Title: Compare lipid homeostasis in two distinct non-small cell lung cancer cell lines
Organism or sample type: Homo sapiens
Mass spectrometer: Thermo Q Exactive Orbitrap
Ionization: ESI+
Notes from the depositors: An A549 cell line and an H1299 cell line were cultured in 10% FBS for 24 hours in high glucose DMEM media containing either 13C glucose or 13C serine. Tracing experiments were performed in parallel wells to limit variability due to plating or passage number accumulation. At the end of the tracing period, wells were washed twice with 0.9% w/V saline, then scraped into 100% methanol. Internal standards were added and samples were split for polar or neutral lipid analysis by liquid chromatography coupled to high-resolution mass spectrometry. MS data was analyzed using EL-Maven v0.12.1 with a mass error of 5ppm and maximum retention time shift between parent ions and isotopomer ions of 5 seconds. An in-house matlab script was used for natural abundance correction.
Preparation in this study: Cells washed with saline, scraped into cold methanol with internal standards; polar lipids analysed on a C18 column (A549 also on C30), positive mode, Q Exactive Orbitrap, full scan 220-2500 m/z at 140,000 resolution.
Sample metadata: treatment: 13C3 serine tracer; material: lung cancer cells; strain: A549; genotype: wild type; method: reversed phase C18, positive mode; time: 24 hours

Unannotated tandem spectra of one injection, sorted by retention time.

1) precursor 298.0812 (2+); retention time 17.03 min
mz,Int.
73.0467,2
91.0571,3
267.9985,2
282.0506,11
284.0305,20
300.0615,100

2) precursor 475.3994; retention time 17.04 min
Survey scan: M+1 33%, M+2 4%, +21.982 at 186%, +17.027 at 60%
mz,Int.
64.9775,53
121.1490,23
123.0410,27
131.1284,24
153.0023,29
171.0139,100
197.0828,29
310.3091,26

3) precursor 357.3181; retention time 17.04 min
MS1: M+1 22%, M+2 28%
mz,Int.
61.0104,6
75.0259,6
77.0051,16
79.0211,5
81.0694,3
93.0363,3
95.0158,100
105.0363,4
117.0727,4
123.0415,3
131.0893,4
209.0783,6
231.9046,3
241.8420,3

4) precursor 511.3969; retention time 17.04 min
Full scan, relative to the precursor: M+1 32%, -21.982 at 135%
mz,Int.
63.0767,71
137.9697,77
355.1455,83
373.0045,80
484.4876,100

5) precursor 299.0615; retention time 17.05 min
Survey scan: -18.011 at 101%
mz,Int.
62.9815,5
73.0467,9
80.9480,7
85.1007,4
91.0571,8
110.8636,4
135.0027,9
180.0751,5
190.9737,6
267.0164,6
268.9966,13
283.0486,43
285.0277,100
299.0629,22

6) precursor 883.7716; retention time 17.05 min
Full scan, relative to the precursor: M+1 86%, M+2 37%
mz,Int.
69.0699,27
72.9325,18
83.0854,22
95.0854,30
97.1014,24
109.1012,22
147.0711,19
147.9956,21
265.2491,22
310.8743,22
584.5416,31
599.5013,26
883.7774,100

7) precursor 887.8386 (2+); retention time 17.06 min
mz,Int.
69.0700,20
83.0854,18
94.1367,15
95.0854,45
97.1008,18
99.0988,19
121.1017,25
144.1989,16
144.2770,19
199.8734,18
588.5544,100
606.5387,35
841.4200,19
851.0856,22

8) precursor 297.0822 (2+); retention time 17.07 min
mz,Int.
73.0467,3
91.0571,3
225.0423,3
266.9986,4
281.0502,9
283.0298,21
299.0610,100

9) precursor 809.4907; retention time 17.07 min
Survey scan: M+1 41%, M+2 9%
mz,Int.
71.0853,90
97.1006,74
105.0968,76
123.0412,68
271.9925,85
464.3798,100

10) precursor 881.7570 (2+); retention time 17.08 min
mz,Int.
71.0855,76
81.0698,70
83.0853,60
91.9971,58
95.0854,84
214.9604,49
577.5154,54
582.5347,89
588.0725,46
599.4952,55
727.8635,50
771.8519,49
804.4063,49
881.7529,100

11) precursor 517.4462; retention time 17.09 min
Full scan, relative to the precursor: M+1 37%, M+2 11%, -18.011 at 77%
mz,Int.
56.9392,71
86.8622,90
90.0873,97
130.0108,95
189.2287,100

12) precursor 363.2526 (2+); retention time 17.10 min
mz,Int.
57.0700,83
99.1166,3
104.9921,2
149.0231,100

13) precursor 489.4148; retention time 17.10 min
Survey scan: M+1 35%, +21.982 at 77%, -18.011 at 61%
mz,Int.
54.0134,36
66.0723,44
80.9481,52
91.9978,100
112.8652,49
265.0126,46
291.6948,58
343.3786,56
442.8557,47
450.2023,53

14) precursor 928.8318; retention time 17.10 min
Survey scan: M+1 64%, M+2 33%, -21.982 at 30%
mz,Int.
89.0176,47
94.9344,34
95.0852,42
121.1008,41
135.1357,34
184.0729,100
188.8021,39
220.0259,40
224.9031,39
267.8288,37
420.4808,46
577.5182,53
606.2529,44
699.5186,41

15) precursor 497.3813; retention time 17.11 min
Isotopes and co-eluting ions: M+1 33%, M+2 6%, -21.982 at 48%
mz,Int.
85.0047,46
174.0618,50
441.1751,53
497.3863,100

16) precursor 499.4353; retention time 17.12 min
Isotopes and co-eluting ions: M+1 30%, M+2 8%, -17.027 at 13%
mz,Int.
91.9915,4
137.0083,3
153.0033,21
155.0187,20
164.9207,4
171.0137,100
221.1023,3
223.1176,4
239.1126,14
355.1195,2
369.9921,2
387.3135,2
391.3058,7
475.3981,4

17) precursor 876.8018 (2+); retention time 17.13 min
mz,Int.
67.0543,16
69.0699,24
71.0856,12
81.0697,30
83.0854,24
91.9977,14
95.0854,32
97.1008,17
109.1010,15
121.1002,11
135.1164,15
265.2521,11
577.5181,100
603.5308,41

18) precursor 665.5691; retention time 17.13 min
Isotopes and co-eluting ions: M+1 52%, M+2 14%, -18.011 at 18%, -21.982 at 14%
mz,Int.
100.1117,86
206.8884,20
232.8829,22
246.8203,20
272.1876,22
292.0914,22
381.3837,76
383.4000,100
425.5201,22
502.0493,23
505.3095,23
520.8774,20
520.9697,21
647.6461,59

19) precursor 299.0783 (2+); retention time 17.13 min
mz,Int.
73.0468,2
91.0573,2
268.9954,3
283.0481,10
285.0270,17
301.0586,100

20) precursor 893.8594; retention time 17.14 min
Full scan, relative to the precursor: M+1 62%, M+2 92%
mz,Int.
340.7784,36
543.7482,36
594.5717,100
845.4142,37

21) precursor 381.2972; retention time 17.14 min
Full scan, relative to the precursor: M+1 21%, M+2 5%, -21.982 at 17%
mz,Int.
166.9018,27
174.1306,20
214.9859,21
215.8827,26
284.2644,21
381.2927,100

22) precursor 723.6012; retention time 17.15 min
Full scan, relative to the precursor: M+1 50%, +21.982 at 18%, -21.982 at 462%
mz,Int.
95.0855,11
203.8206,13
355.1190,13
411.9223,13
452.6579,12
723.5988,100

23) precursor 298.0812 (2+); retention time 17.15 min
mz,Int.
91.0571,3
267.9987,2
282.0508,10
284.0300,21
300.0616,100

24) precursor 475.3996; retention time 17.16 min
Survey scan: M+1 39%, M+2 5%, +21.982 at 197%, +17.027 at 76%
mz,Int.
64.9775,42
68.0967,21
171.0138,100
228.9840,46
237.1012,25

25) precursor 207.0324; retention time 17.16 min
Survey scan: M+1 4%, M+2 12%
mz,Int.
60.0557,100
110.0362,46
121.0999,47
144.0716,43
207.0313,78

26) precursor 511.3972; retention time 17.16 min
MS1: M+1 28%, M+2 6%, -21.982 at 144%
mz,Int.
59.0793,60
73.8786,55
84.0147,69
84.0554,65
394.8247,73
428.1041,70
445.2985,64
511.4016,100

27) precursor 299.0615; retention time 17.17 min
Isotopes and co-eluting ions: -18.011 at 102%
mz,Int.
62.9818,8
73.0469,8
89.0634,5
91.0572,13
91.9969,6
135.0022,8
167.0683,6
255.7198,5
268.9957,16
281.0586,6
283.0484,42
284.0341,5
285.0276,100
299.0634,11

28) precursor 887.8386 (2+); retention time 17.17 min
mz,Int.
69.0698,36
81.0698,32
83.0856,23
95.0852,27
135.1170,26
151.9032,19
159.8221,18
215.5813,18
271.9558,18
484.7768,23
486.6329,22
588.5547,100
606.5428,24
777.6169,19

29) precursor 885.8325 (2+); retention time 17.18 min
mz,Int.
77.2043,34
81.0699,34
95.0852,35
96.9672,34
111.5841,32
185.6477,36
197.5212,32
226.4282,35
287.6240,37
356.3174,37
505.5441,40
566.7963,39
586.5482,100
601.5121,40

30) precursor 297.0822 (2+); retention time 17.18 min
mz,Int.
73.0468,2
91.0572,3
225.0428,2
265.0185,2
266.9982,3
281.0503,10
283.0299,20
299.0611,100
